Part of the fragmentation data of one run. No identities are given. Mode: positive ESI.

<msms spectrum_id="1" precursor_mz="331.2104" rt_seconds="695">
<masses>331.206 121.066 301.189 265.140 97.101 287.086 201.132 275.126 212.146 233.158 312.197 291.154 246.222 194.009</masses>
<heights>1.00 0.21 0.20 0.19 0.15 0.15 0.14 0.13 0.13 0.11 0.11 0.11 0.10 0.10</heights>
</msms>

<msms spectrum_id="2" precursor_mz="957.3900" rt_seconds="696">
<masses>226.951 295.153 293.171 293.136 685.433 294.939 291.152 294.142 297.165 291.193 158.967 291.230 888.664 703.534</masses>
<heights>1.00 0.61 0.48 0.30 0.28 0.22 0.19 0.17 0.17 0.15 0.15 0.14 0.12 0.12</heights>
</msms>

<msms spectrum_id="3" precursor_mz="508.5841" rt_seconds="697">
<masses>508.581 506.337 505.341 506.531 443.756 261.156 505.385 99.062 415.399 384.072 293.096 364.208 505.415 270.970</masses>
<heights>1.00 0.07 0.06 0.05 0.04 0.03 0.03 0.03 0.03 0.03 0.03 0.03 0.03 0.03</heights>
</msms>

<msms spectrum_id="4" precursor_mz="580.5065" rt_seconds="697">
<masses>580.507 254.288 256.263 107.965 242.926 464.512 478.535 243.944 317.331 492.543 165.091 259.130 493.562 578.495</masses>
<heights>1.00 0.06 0.05 0.05 0.04 0.04 0.04 0.03 0.03 0.03 0.03 0.03 0.03 0.03</heights>
</msms>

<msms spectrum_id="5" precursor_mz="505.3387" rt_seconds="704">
<masses>505.333 503.408 503.291 404.254 447.282 503.374 502.401 435.246 270.314 226.955 417.312 461.400 232.906 417.349</masses>
<heights>1.00 0.32 0.25 0.13 0.12 0.12 0.11 0.10 0.09 0.09 0.09 0.09 0.08 0.08</heights>
</msms>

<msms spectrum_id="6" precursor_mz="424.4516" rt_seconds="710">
<masses>424.451 172.166 186.182 356.947 267.143 402.264 296.342 365.147 155.007 355.209 158.955 123.118 137.094 173.171</masses>
<heights>1.00 0.35 0.20 0.19 0.19 0.19 0.19 0.18 0.18 0.18 0.17 0.17 0.17 0.16</heights>
</msms>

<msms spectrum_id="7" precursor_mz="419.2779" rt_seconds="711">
<masses>419.276 417.332 417.297 401.309 417.257 277.178 179.133 306.731 352.670 417.208 359.169 303.176 293.147 335.157</masses>
<heights>1.00 0.28 0.28 0.23 0.19 0.18 0.16 0.16 0.16 0.16 0.14 0.14 0.13 0.13</heights>
</msms>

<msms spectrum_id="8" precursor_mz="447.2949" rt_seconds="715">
<masses>447.292 445.328 445.233 445.357 445.296 263.164 345.193 391.249 362.274 153.056 158.967 293.151 235.122 378.228</masses>
<heights>1.00 0.17 0.15 0.15 0.14 0.12 0.12 0.11 0.10 0.09 0.08 0.08 0.08 0.08</heights>
</msms>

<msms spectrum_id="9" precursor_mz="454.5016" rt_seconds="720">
<masses>454.499 226.254 230.247 452.267 365.284 451.310 117.064 395.221 53.963 311.189 357.230 123.121 319.224 254.283</masses>
<heights>1.00 0.41 0.37 0.35 0.25 0.25 0.24 0.24 0.24 0.24 0.24 0.23 0.23 0.22</heights>
</msms>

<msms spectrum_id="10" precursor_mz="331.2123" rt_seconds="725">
<masses>331.210 123.081 183.127 219.137 273.113 57.009 95.090 203.107 165.129 240.263 50.948 91.056 273.143 275.160</masses>
<heights>1.00 0.19 0.18 0.18 0.17 0.17 0.16 0.16 0.15 0.13 0.13 0.13 0.13 0.12</heights>
</msms>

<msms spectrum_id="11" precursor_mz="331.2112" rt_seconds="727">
<masses>331.210 329.186 200.157 95.086 261.127 184.114 193.115 217.036 240.258 275.117 189.873 191.063 201.155 189.084</masses>
<heights>1.00 0.42 0.37 0.36 0.30 0.26 0.26 0.25 0.25 0.23 0.20 0.20 0.18 0.17</heights>
</msms>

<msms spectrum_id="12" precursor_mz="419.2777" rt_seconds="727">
<masses>419.278 417.275 223.133 149.023 277.143 401.304 334.182 124.090 213.116 164.118 269.135 281.178 222.120 341.149</masses>
<heights>1.00 0.18 0.15 0.14 0.13 0.13 0.13 0.13 0.13 0.12 0.12 0.12 0.12 0.12</heights>
</msms>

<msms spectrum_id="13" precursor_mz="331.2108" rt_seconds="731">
<masses>331.209 275.130 88.093 137.096 329.216 151.114 175.028 261.143 123.123 147.039 147.068 283.144 177.091 160.127</masses>
<heights>1.00 0.18 0.17 0.16 0.16 0.15 0.15 0.15 0.14 0.14 0.14 0.14 0.13 0.13</heights>
</msms>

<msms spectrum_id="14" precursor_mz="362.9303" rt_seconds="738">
<masses>158.964 361.269 226.951 361.231 361.171 161.016 303.163 361.324 250.117 191.184 223.093 259.207 189.161 293.175</masses>
<heights>1.00 0.95 0.53 0.49 0.36 0.31 0.25 0.24 0.23 0.23 0.23 0.23 0.22 0.21</heights>
</msms>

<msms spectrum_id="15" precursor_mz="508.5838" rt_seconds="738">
<masses>508.582 505.333 506.341 254.283 464.516 235.125 465.516 318.268 319.185 261.150 330.184 123.082 219.037 233.116</masses>
<heights>1.00 0.24 0.21 0.14 0.13 0.12 0.11 0.09 0.09 0.07 0.07 0.07 0.07 0.07</heights>
</msms>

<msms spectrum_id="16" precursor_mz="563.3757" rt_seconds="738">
<masses>226.951 563.372 284.295 158.964 282.314 296.332 561.306 319.186 561.360 561.437 471.843 268.297 560.435 149.901</masses>
<heights>1.00 0.45 0.36 0.28 0.20 0.17 0.15 0.14 0.13 0.12 0.11 0.11 0.11 0.10</heights>
</msms>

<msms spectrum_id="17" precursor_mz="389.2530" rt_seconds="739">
<masses>389.250 387.242 149.024 118.973 121.104 236.146 165.086 179.101 233.080 233.119 333.200 317.179 121.060 269.082</masses>
<heights>1.00 0.28 0.13 0.10 0.09 0.09 0.08 0.08 0.08 0.08 0.08 0.08 0.08 0.07</heights>
</msms>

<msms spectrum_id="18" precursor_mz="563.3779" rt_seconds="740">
<masses>226.951 563.372 561.345 561.385 158.964 561.337 510.561 282.324 561.490 560.354 527.289 284.292 373.289 122.094</masses>
<heights>1.00 0.66 0.19 0.18 0.17 0.17 0.16 0.15 0.15 0.14 0.12 0.12 0.12 0.11</heights>
</msms>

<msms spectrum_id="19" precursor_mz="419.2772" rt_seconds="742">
<masses>419.275 417.256 417.300 293.175 417.337 251.089 417.322 321.161 340.153 245.103 137.063 199.099 147.008 218.911</masses>
<heights>1.00 0.27 0.24 0.13 0.12 0.11 0.09 0.08 0.08 0.08 0.08 0.08 0.08 0.08</heights>
</msms>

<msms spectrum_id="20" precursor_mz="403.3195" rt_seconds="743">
<masses>401.298 237.113 401.242 335.232 331.217 205.083 103.042 191.071 213.127 340.021 251.122 170.030 121.060 123.041</masses>
<heights>1.00 0.44 0.41 0.41 0.38 0.37 0.36 0.35 0.34 0.34 0.34 0.33 0.32 0.32</heights>
</msms>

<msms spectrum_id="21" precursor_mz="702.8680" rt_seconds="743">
<masses>430.918 362.925 226.950 522.596 294.936 700.455 498.895 291.188 699.503 323.223 499.909 121.871 363.189 700.638</masses>
<heights>1.00 0.89 0.55 0.39 0.39 0.22 0.21 0.16 0.15 0.15 0.14 0.13 0.13 0.13</heights>
</msms>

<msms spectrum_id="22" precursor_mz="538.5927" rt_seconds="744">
<masses>538.590 282.317 536.606 536.583 254.283 158.963 284.296 461.430 535.559 536.376 256.262 269.252 128.153 536.577</masses>
<heights>1.00 0.86 0.58 0.57 0.52 0.40 0.36 0.36 0.35 0.35 0.34 0.32 0.30 0.30</heights>
</msms>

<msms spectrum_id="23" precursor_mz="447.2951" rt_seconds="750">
<masses>447.290 445.256 445.324 399.247 387.275 158.966 445.368 365.223 160.111 233.114 429.271 191.067 193.051 258.160</masses>
<heights>1.00 0.23 0.21 0.10 0.10 0.08 0.08 0.08 0.08 0.08 0.08 0.07 0.07 0.07</heights>
</msms>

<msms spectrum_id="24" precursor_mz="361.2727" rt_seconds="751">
<masses>158.963 359.205 305.210 100.039 329.194 307.150 262.131 301.217 303.151 293.185 306.167 232.800 291.120 302.133</masses>
<heights>1.00 0.84 0.58 0.45 0.45 0.42 0.42 0.41 0.40 0.39 0.39 0.37 0.37 0.36</heights>
</msms>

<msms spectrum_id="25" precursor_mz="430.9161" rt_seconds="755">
<masses>158.965 429.329 249.114 127.036 289.211 175.034 247.129 345.281 91.983 123.039 159.966 90.980 277.177 261.151</masses>
<heights>1.00 0.37 0.31 0.28 0.27 0.25 0.25 0.25 0.24 0.24 0.24 0.23 0.23 0.23</heights>
</msms>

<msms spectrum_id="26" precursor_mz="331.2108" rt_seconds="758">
<masses>331.209 329.198 289.140 235.127 205.117 157.014 96.891 287.113 125.063 243.075 274.041 297.069 329.143 313.196</masses>
<heights>1.00 0.43 0.25 0.24 0.23 0.22 0.19 0.18 0.18 0.18 0.17 0.13 0.13 0.08</heights>
</msms>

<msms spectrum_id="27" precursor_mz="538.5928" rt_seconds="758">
<masses>538.587 536.609 536.573 254.284 284.289 256.268 270.311 158.963 519.369 282.315 283.322 535.358 495.276 536.324</masses>
<heights>1.00 0.43 0.40 0.39 0.32 0.31 0.25 0.23 0.23 0.21 0.21 0.18 0.17 0.17</heights>
</msms>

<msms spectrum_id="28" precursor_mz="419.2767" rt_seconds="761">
<masses>419.273 417.222 417.293 205.078 417.194 417.266 417.207 417.335 194.093 121.110 275.120 123.081 292.197 357.200</masses>
<heights>1.00 0.15 0.15 0.14 0.14 0.14 0.13 0.13 0.12 0.11 0.09 0.09 0.09 0.09</heights>
</msms>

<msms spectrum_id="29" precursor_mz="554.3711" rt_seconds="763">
<masses>551.354 554.375 552.353 551.622 282.315 552.608 534.561 163.153 552.682 335.978 128.113 348.229 488.499 167.071</masses>
<heights>1.00 0.66 0.55 0.43 0.35 0.31 0.31 0.27 0.25 0.24 0.23 0.23 0.23 0.21</heights>
</msms>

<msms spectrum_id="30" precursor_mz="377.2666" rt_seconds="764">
<masses>375.252 173.014 249.145 237.109 158.970 162.102 259.130 358.122 136.052 359.252 193.093 207.106 229.152 319.186</masses>
<heights>1.00 0.41 0.40 0.40 0.35 0.34 0.32 0.32 0.30 0.30 0.29 0.29 0.29 0.29</heights>
</msms>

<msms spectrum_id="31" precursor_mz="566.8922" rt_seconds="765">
<masses>226.952 158.963 564.389 563.381 284.296 282.310 565.367 464.515 520.591 254.279 323.148 521.585 550.587 363.183</masses>
<heights>1.00 0.41 0.28 0.22 0.21 0.19 0.15 0.15 0.13 0.12 0.10 0.10 0.09 0.09</heights>
</msms>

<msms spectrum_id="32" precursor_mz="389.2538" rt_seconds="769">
<masses>389.251 387.239 303.221 387.296 113.059 297.701 149.026 190.019 207.135 295.182 147.119 127.078 221.119 347.167</masses>
<heights>1.00 0.20 0.14 0.10 0.10 0.10 0.09 0.09 0.09 0.09 0.09 0.09 0.09 0.09</heights>
</msms>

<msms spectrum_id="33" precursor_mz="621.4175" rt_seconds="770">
<masses>621.419 619.401 508.544 619.464 618.538 619.365 379.260 607.659 295.151 374.243 216.919 619.897 205.115 311.287</masses>
<heights>1.00 0.71 0.38 0.33 0.32 0.31 0.31 0.27 0.25 0.24 0.23 0.22 0.21 0.20</heights>
</msms>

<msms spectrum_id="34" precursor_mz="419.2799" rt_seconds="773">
<masses>419.278 217.078 417.197 417.257 213.014 133.101 193.093 417.285 155.065 305.210 359.270 401.292 155.104 293.144</masses>
<heights>1.00 0.36 0.25 0.25 0.20 0.19 0.19 0.18 0.17 0.17 0.17 0.17 0.17 0.16</heights>
</msms>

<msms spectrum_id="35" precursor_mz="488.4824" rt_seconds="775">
<masses>123.081 419.305 276.128 91.056 488.477 329.176 167.074 193.121 480.473 226.959 297.179 431.321 373.239 74.889</masses>
<heights>1.00 0.69 0.63 0.53 0.50 0.49 0.45 0.45 0.45 0.44 0.44 0.44 0.43 0.42</heights>
</msms>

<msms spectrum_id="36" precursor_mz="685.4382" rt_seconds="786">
<masses>685.434 226.954 158.962 483.281 683.421 683.558 434.881 367.921 218.157 620.849 209.079 305.137 237.206 261.069</masses>
<heights>1.00 0.36 0.35 0.35 0.29 0.24 0.22 0.22 0.20 0.18 0.17 0.17 0.17 0.17</heights>
</msms>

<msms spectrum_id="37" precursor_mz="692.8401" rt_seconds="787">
<masses>226.951 352.896 216.921 690.780 218.922 420.880 284.911 157.103 657.952 470.153 433.286 668.439 491.353 483.277</masses>
<heights>1.00 0.41 0.35 0.35 0.32 0.27 0.26 0.21 0.21 0.19 0.19 0.19 0.18 0.18</heights>
</msms>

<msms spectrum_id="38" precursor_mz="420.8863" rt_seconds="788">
<masses>419.275 216.922 419.315 331.296 158.962 226.950 418.230 61.904 193.085 353.145 263.166 153.062 249.148 337.764</masses>
<heights>1.00 0.43 0.43 0.24 0.21 0.20 0.19 0.16 0.15 0.14 0.12 0.12 0.12 0.11</heights>
</msms>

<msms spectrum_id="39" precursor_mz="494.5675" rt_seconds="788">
<masses>226.953 494.568 158.963 357.151 491.370 216.926 294.929 359.162 104.083 362.927 451.272 430.197 264.926 451.234</masses>
<heights>1.00 0.43 0.43 0.21 0.15 0.14 0.11 0.10 0.10 0.09 0.09 0.09 0.09 0.09</heights>
</msms>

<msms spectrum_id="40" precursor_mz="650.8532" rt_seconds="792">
<masses>242.926 226.952 451.258 174.940 465.792 312.897 117.092 244.950 446.894 115.072 306.885 473.219 309.922 462.371</masses>
<heights>1.00 0.72 0.42 0.38 0.25 0.24 0.23 0.22 0.22 0.21 0.21 0.21 0.21 0.21</heights>
</msms>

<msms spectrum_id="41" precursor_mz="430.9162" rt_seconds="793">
<masses>158.965 311.300 222.094 203.113 90.980 217.955 213.046 275.153 106.072 156.932 345.061 365.100 263.202 329.165</masses>
<heights>1.00 0.32 0.28 0.27 0.25 0.24 0.24 0.24 0.23 0.23 0.23 0.22 0.21 0.21</heights>
</msms>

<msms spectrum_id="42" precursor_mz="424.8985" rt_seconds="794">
<masses>288.926 220.938 423.211 249.189 232.932 368.227 365.204 354.699 300.924 295.189 382.007 339.225 165.056 281.065</masses>
<heights>1.00 0.78 0.38 0.38 0.35 0.35 0.35 0.34 0.33 0.32 0.29 0.29 0.28 0.28</heights>
</msms>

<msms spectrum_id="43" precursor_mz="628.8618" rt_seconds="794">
<masses>288.919 350.892 237.096 214.947 359.252 506.782 517.140 349.199 399.296 282.903 300.983 348.883 356.907 158.970</masses>
<heights>1.00 0.39 0.28 0.24 0.23 0.22 0.22 0.22 0.22 0.21 0.21 0.21 0.21 0.21</heights>
</msms>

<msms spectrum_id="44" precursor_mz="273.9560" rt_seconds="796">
<masses>140.918 176.937 158.929 115.008 158.890 180.920 211.069 204.932 179.965 136.928 175.956 224.005 98.003 128.893</masses>
<heights>1.00 0.69 0.46 0.42 0.41 0.40 0.38 0.37 0.36 0.34 0.34 0.34 0.33 0.33</heights>
</msms>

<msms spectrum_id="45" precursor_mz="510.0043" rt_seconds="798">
<masses>507.325 503.690 429.327 369.794 367.352 364.919 416.942 209.790 184.079 220.939 439.127 393.155 469.127 471.808</masses>
<heights>1.00 0.87 0.85 0.84 0.79 0.76 0.76 0.75 0.74 0.74 0.69 0.65 0.65 0.65</heights>
</msms>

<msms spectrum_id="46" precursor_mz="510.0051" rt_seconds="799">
<masses>168.107 403.778 431.329 508.333 293.134 425.487 439.803 456.275 415.285 450.845 370.211 452.820 402.819 491.922</masses>
<heights>1.00 0.98 0.95 0.95 0.93 0.89 0.88 0.88 0.86 0.86 0.84 0.84 0.82 0.82</heights>
</msms>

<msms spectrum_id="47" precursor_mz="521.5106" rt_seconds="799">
<masses>507.503 475.245 498.489 263.176 480.492 477.260 451.997 443.035 397.202 498.593 513.727 408.205 496.289 332.996</masses>
<heights>1.00 0.99 0.89 0.83 0.80 0.79 0.74 0.68 0.67 0.67 0.66 0.64 0.64 0.63</heights>
</msms>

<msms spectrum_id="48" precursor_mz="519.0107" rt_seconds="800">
<masses>451.495 507.491 386.466 442.483 117.088 477.258 395.479 452.822 509.617 498.494 376.839 489.479 255.159 420.224</masses>
<heights>1.00 0.89 0.88 0.81 0.67 0.67 0.66 0.59 0.58 0.57 0.55 0.55 0.53 0.53</heights>
</msms>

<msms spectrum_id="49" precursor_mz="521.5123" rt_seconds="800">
<masses>395.478 498.492 442.486 451.496 477.278 460.497 511.276 502.368 313.203 499.042 392.357 354.073 424.476 425.458</masses>
<heights>1.00 0.77 0.56 0.40 0.38 0.36 0.35 0.33 0.32 0.32 0.32 0.31 0.31 0.31</heights>
</msms>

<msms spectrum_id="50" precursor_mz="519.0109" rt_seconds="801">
<masses>507.498 451.487 498.490 442.485 452.254 187.778 223.002 464.809 481.485 499.135 471.998 408.410 516.469 473.712</masses>
<heights>1.00 0.47 0.46 0.39 0.31 0.28 0.28 0.28 0.27 0.27 0.25 0.24 0.24 0.24</heights>
</msms>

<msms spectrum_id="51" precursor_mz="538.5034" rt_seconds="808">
<masses>424.481 395.476 386.474 446.868 480.483 498.498 442.482 350.986 442.310 528.905 351.863 395.981 300.064 404.489</masses>
<heights>1.00 0.88 0.51 0.34 0.33 0.33 0.32 0.32 0.31 0.30 0.29 0.29 0.27 0.27</heights>
</msms>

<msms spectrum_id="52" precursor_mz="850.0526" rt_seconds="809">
<masses>808.006 809.011 375.175 737.653 692.802 760.866 807.558 847.925 805.986 391.341 534.896 751.649 850.045 707.357</masses>
<heights>1.00 0.23 0.09 0.08 0.08 0.07 0.07 0.07 0.06 0.06 0.06 0.06 0.06 0.05</heights>
</msms>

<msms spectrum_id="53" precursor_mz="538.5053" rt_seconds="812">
<masses>507.496 498.493 451.483 442.490 516.505 424.483 480.482 498.986 508.018 442.989 489.992 510.129 441.495 442.671</masses>
<heights>1.00 0.71 0.47 0.31 0.30 0.24 0.23 0.19 0.19 0.16 0.15 0.15 0.14 0.14</heights>
</msms>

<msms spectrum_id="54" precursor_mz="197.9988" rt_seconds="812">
<masses>174.984 116.976 176.977 158.966 138.956 140.960 122.948 156.969 120.955 117.927 131.978 175.979 97.064 116.941</masses>
<heights>1.00 0.78 0.73 0.68 0.65 0.63 0.63 0.63 0.53 0.44 0.42 0.42 0.38 0.32</heights>
</msms>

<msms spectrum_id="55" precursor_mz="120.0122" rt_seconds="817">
<masses>67.824 106.066</masses>
<heights>1.00 0.75</heights>
</msms>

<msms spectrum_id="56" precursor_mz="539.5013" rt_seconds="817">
<masses>395.487 442.487 451.499 395.991 163.980 287.167 386.478 170.983 387.088 480.481 386.971 417.385 186.991 339.984</masses>
<heights>1.00 0.91 0.87 0.86 0.61 0.57 0.57 0.55 0.53 0.53 0.52 0.52 0.47 0.47</heights>
</msms>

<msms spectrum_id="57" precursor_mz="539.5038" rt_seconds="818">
<masses>451.492 395.480 386.476 424.475 410.839 339.975 300.833 355.921 401.836 386.978 509.972 399.048 398.150 150.970</masses>
<heights>1.00 0.98 0.94 0.87 0.51 0.47 0.38 0.37 0.37 0.36 0.36 0.35 0.34 0.31</heights>
</msms>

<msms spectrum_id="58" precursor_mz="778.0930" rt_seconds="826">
<masses>693.992 694.995 736.033 594.148 593.823 634.707 660.645 526.747 619.025 365.180 606.501 737.042 492.898 660.702</masses>
<heights>1.00 0.47 0.40 0.34 0.29 0.29 0.29 0.27 0.27 0.26 0.22 0.21 0.20 0.19</heights>
</msms>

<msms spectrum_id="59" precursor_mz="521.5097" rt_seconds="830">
<masses>498.500 424.479 451.497 480.479 498.992 442.483 395.475 499.489 440.817 432.478 451.993 482.485 404.489 425.368</masses>
<heights>1.00 0.98 0.71 0.69 0.67 0.66 0.64 0.54 0.46 0.44 0.44 0.44 0.43 0.42</heights>
</msms>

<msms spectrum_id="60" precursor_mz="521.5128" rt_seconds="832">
<masses>442.489 507.489 498.487 480.482 451.492 424.463 442.976 428.473 429.673 395.484 499.002 499.486 91.107 460.493</masses>
<heights>1.00 0.77 0.74 0.51 0.45 0.43 0.29 0.27 0.27 0.27 0.27 0.27 0.26 0.25</heights>
</msms>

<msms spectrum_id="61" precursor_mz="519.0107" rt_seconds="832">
<masses>451.489 498.493 395.486 507.494 433.479 424.475 480.495 435.867 442.512 461.861 451.999 498.998 404.486 507.992</masses>
<heights>1.00 0.98 0.77 0.60 0.47 0.27 0.27 0.26 0.26 0.25 0.24 0.23 0.23 0.23</heights>
</msms>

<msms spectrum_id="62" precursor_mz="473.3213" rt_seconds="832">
<masses>200.063 473.317 355.006 337.913 335.186 393.837 432.951 452.122 225.930 398.850 288.862 246.872 331.204 309.176</masses>
<heights>1.00 0.99 0.46 0.39 0.37 0.33 0.29 0.29 0.28 0.28 0.27 0.27 0.27 0.26</heights>
</msms>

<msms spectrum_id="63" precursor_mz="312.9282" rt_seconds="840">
<masses>250.923 276.906 295.192 273.888 177.085 307.889 294.912 194.909 226.074 256.879 312.925 139.070 251.084 267.924</masses>
<heights>1.00 0.75 0.52 0.47 0.46 0.46 0.44 0.43 0.41 0.40 0.39 0.38 0.37 0.37</heights>
</msms>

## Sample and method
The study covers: Acropora, Porites
Acquired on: maXis
Setting: Starbuck island
Method: maXis qTOF positive mode
Material: coral or algae tissue disc
Extract: 70% methanol
Transect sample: A
Study: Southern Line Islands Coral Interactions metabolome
